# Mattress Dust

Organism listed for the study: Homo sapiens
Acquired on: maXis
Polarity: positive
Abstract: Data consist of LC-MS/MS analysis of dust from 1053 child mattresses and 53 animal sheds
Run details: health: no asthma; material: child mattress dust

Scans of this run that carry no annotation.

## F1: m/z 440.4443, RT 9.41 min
mz,intensity
311.293,999
312.294,39
440.444,216

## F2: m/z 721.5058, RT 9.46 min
mz,intensity
721.505,999
721.664,30

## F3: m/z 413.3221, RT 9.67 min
mz,intensity
325.312,51
413.322,999

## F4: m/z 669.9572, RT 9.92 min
mz,intensity
133.087,904
144.074,402
166.088,999
177.112,621
188.101,405
210.115,429
333.184,459

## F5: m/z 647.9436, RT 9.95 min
mz,intensity
131.067,366
133.084,999
144.074,496
166.086,372
177.110,677
210.117,560
333.187,448
377.215,557

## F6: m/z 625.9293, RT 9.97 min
mz,intensity
133.085,966
134.086,401
144.077,424
166.088,605
177.109,999
188.103,371
283.263,384
377.211,458
613.340,394

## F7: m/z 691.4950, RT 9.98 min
mz,intensity
117.093,55
691.494,999

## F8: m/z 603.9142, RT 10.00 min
mz,intensity
133.085,999
144.077,461
146.091,237
166.088,415
177.111,906
188.101,359
221.141,262
333.192,260
377.213,426
421.235,268

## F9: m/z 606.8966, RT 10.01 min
mz,intensity
133.086,96
178.115,57
333.192,51
603.443,694
604.446,999
606.896,889

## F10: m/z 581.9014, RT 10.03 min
mz,intensity
133.086,449
144.075,317
177.114,339
188.104,234
199.133,174
210.117,168
221.134,221
283.263,999
284.268,233
311.296,376
333.185,283
419.219,172
421.242,177
569.308,158

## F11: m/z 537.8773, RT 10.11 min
mz,intensity
133.085,999
144.076,685
166.089,457
177.112,535
283.255,464
284.262,453
375.197,528
377.212,824
421.240,457

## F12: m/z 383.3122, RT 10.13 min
mz,intensity
338.379,185
350.377,102
368.388,370
383.311,999
